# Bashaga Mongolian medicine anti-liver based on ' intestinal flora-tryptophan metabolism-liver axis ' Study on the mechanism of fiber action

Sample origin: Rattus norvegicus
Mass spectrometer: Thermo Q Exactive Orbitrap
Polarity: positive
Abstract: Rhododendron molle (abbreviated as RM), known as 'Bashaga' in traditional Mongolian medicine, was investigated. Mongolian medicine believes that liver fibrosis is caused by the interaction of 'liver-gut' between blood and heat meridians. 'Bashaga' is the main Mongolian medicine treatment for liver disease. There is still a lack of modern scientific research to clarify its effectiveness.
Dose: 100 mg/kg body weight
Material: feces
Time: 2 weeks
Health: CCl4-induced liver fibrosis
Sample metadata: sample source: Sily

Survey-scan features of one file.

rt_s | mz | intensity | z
71 | 332.9637 | 5.3e5 | -
71 | 167.0128 | 5.0e5 | -
71 | 149.9528 | 4.8e5 | -
71 | 290.9133 | 4.7e5 | -
71 | 204.9681 | 4.7e5 | -
71 | 253.9434 | 4.7e5 | -
71 | 214.9175 | 4.6e5 | -
71 | 312.9201 | 4.2e5 | -
71 | 176.9332 | 4.2e5 | -
71 | 114.0403 | 4.2e5 | -
71 | 248.9380 | 4.1e5 | -
71 | 317.9004 | 3.8e5 | -
71 | 160.0456 | 3.7e5 | -
71 | 124.0246 | 3.7e5 | -
71 | 296.9653 | 3.4e5 | -
71 | 260.9608 | 2.9e5 | -
71 | 316.8751 | 2.5e5 | -
71 | 362.8805 | 2.4e5 | -
71 | 263.0031 | 2.2e5 | -
71 | 259.9744 | 1.8e5 | -
71 | 133.0345 | 1.7e5 | -
73 | 114.9879 | 1.5e6 | -
73 | 267.0128 | 6.1e5 | -
73 | 120.9810 | 4.2e5 | -
73 | 432.8889 | 4.1e5 | -
73 | 500.8632 | 4.1e5 | -
73 | 251.9512 | 3.9e5 | -
73 | 158.0119 | 3.2e5 | -
75 | 126.1028 | 9.2e5 | -
75 | 249.9255 | 5.0e5 | -
75 | 146.9965 | 3.2e5 | -
75 | 133.0166 | 3.0e5 | -
75 | 272.9417 | 2.9e5 | -
75 | 138.1026 | 2.9e5 | -
75 | 204.1343 | 2.8e5 | -
75 | 228.6137 | 2.7e5 | -
75 | 266.9109 | 1.9e5 | -
77 | 116.0709 | 1.8e6 | -
77 | 129.1387 | 1.7e6 | 1
77 | 215.0877 | 1.7e6 | -
77 | 161.1285 | 7.0e5 | -
77 | 247.0375 | 5.1e5 | -
77 | 215.1502 | 4.9e5 | -
77 | 333.0227 | 4.3e5 | -
77 | 231.0653 | 2.2e5 | -
77 | 248.1607 | 2.2e5 | -
77 | 109.0765 | 2.2e5 | -
77 | 133.1336 | 2.0e5 | -
77 | 271.9161 | 1.7e5 | -
77 | 283.1399 | 1.6e5 | -
80 | 239.1502 | 1.3e6 | -
80 | 139.9147 | 1.1e6 | -
80 | 227.1153 | 7.3e5 | -
80 | 170.0925 | 7.1e5 | -
80 | 317.1148 | 6.4e5 | -
80 | 290.2074 | 3.2e5 | -
80 | 351.1759 | 1.9e5 | -
82 | 309.1654 | 2.3e6 | 1
82 | 156.0769 | 1.7e6 | -
82 | 171.1492 | 1.3e6 | -
82 | 241.1659 | 8.9e5 | -
82 | 198.0868 | 5.3e5 | -
82 | 256.1483 | 4.8e5 | -
82 | 175.1442 | 3.7e5 | -
82 | 110.0716 | 3.4e5 | -
82 | 122.0815 | 1.7e5 | -
82 | 257.1243 | 1.6e5 | -
84 | 187.1442 | 1.7e6 | 1
84 | 182.0926 | 1.7e6 | -
84 | 269.1607 | 1.1e6 | -
84 | 392.1662 | 1.1e6 | 1
84 | 210.1239 | 3.8e5 | -
84 | 288.1189 | 3.6e5 | -
84 | 261.1556 | 3.2e5 | -
84 | 203.1392 | 3.1e5 | -
84 | 218.1500 | 2.9e5 | -
84 | 191.1390 | 2.8e5 | -
84 | 168.1496 | 2.0e5 | -
86 | 106.0503 | 9.5e5 | -
86 | 210.0873 | 2.9e5 | -
86 | 272.1969 | 2.7e5 | -
86 | 244.1293 | 2.3e5 | -
86 | 232.1081 | 2.2e5 | -
86 | 272.1240 | 2.1e5 | -
86 | 106.0867 | 1.7e5 | -
88 | 134.0449 | 2.3e6 | -
88 | 205.1547 | 1.6e6 | -
88 | 262.0492 | 1.6e6 | -
88 | 291.1549 | 1.6e6 | 1
88 | 147.0765 | 1.3e6 | -
88 | 305.1244 | 1.1e6 | -
88 | 124.0429 | 6.0e5 | -
88 | 136.0969 | 5.7e5 | -
88 | 210.0431 | 5.1e5 | -
88 | 126.0221 | 5.0e5 | -
88 | 189.9797 | 5.0e5 | -
88 | 193.1184 | 4.9e5 | -
88 | 219.1340 | 4.5e5 | -
88 | 269.1244 | 4.3e5 | -
88 | 116.0345 | 3.5e5 | -
88 | 280.1293 | 3.4e5 | -
88 | 166.1075 | 3.3e5 | -
88 | 261.1444 | 3.3e5 | -
88 | 357.1322 | 2.9e5 | -
88 | 315.1547 | 2.6e5 | -
88 | 274.1398 | 2.1e5 | -
88 | 342.1399 | 1.9e5 | -
88 | 318.1295 | 1.9e5 | -
88 | 150.1125 | 1.8e5 | -
88 | 359.1555 | 1.8e5 | -
88 | 304.1501 | 1.8e5 | -
88 | 286.1397 | 1.7e5 | -
90 | 203.0526 | 2.1e6 | -
90 | 206.1023 | 1.7e6 | -
90 | 237.9563 | 1.5e6 | -
90 | 134.0601 | 1.3e6 | -
90 | 133.9269 | 1.1e6 | -
90 | 289.1505 | 1.1e6 | -
90 | 189.1346 | 9.8e5 | -
90 | 172.9565 | 9.2e5 | -
90 | 272.9633 | 8.3e5 | -
90 | 249.0455 | 7.2e5 | -
90 | 249.1267 | 7.2e5 | -
90 | 247.9852 | 7.2e5 | -
90 | 151.9375 | 7.1e5 | -
90 | 381.0791 | 7.0e5 | -
90 | 303.1550 | 6.6e5 | -
90 | 258.1096 | 6.5e5 | -
90 | 180.0867 | 6.5e5 | -
90 | 194.1024 | 6.5e5 | -
90 | 198.0972 | 6.3e5 | -
90 | 148.0666 | 6.1e5 | -
90 | 132.0657 | 5.9e5 | -
90 | 151.0866 | 5.6e5 | -
90 | 302.1347 | 5.4e5 | -
90 | 224.1129 | 5.4e5 | -
90 | 204.0979 | 5.3e5 | -
90 | 192.1231 | 5.1e5 | -
90 | 333.1654 | 5.0e5 | -
90 | 196.1081 | 4.8e5 | -
90 | 247.1651 | 4.3e5 | -
90 | 262.1398 | 4.0e5 | -
90 | 308.1337 | 3.7e5 | -
90 | 239.1388 | 3.5e5 | -
90 | 219.1700 | 3.4e5 | -
90 | 236.1129 | 3.3e5 | -
90 | 254.1134 | 3.1e5 | -
90 | 383.1230 | 2.9e5 | -
90 | 314.1345 | 2.8e5 | -
90 | 219.9902 | 2.6e5 | -
90 | 293.1705 | 2.6e5 | -
90 | 149.0575 | 2.4e5 | -
90 | 124.0759 | 2.3e5 | -
90 | 241.1293 | 2.2e5 | -
90 | 275.9930 | 2.0e5 | -
90 | 259.1652 | 2.0e5 | -
90 | 217.1546 | 2.0e5 | -
90 | 230.1863 | 1.9e5 | -
90 | 278.1235 | 1.7e5 | -
90 | 233.1495 | 1.7e5 | -
90 | 249.1444 | 1.6e5 | -
90 | 296.1340 | 1.6e5 | -
92 | 234.9899 | 1.1e6 | -
92 | 208.1180 | 9.4e5 | -
92 | 275.1600 | 8.8e5 | -
92 | 330.1180 | 8.5e5 | -
92 | 132.1132 | 7.7e5 | -
92 | 157.0609 | 7.5e5 | -
92 | 206.1387 | 7.0e5 | -
92 | 316.1026 | 6.7e5 | -
92 | 260.1968 | 6.2e5 | -
92 | 262.9848 | 5.3e5 | -
92 | 218.1023 | 5.2e5 | -
92 | 245.0767 | 5.1e5 | -
92 | 253.0003 | 4.9e5 | -
92 | 200.1758 | 4.8e5 | -
92 | 279.0000 | 4.3e5 | -
92 | 220.9742 | 4.2e5 | -
92 | 145.0495 | 4.2e5 | -
92 | 233.9821 | 4.0e5 | -
92 | 131.0340 | 3.8e5 | -
92 | 230.1022 | 3.8e5 | -
92 | 198.9688 | 3.7e5 | -
92 | 294.0031 | 3.5e5 | -
92 | 263.1600 | 3.3e5 | -
92 | 230.0771 | 3.1e5 | -
92 | 448.1920 | 3.1e5 | -
92 | 199.0250 | 3.0e5 | -
92 | 188.0666 | 2.6e5 | -
92 | 252.1079 | 2.5e5 | -
92 | 177.1003 | 2.4e5 | -
92 | 238.1286 | 2.3e5 | -
92 | 239.1138 | 2.3e5 | -
92 | 200.0442 | 2.2e5 | -
92 | 205.1183 | 2.2e5 | -
92 | 123.0556 | 2.0e5 | -
92 | 120.1022 | 2.0e5 | -
92 | 138.5120 | 1.7e5 | -
95 | 113.0713 | 1.8e6 | -
95 | 115.0869 | 1.4e6 | -
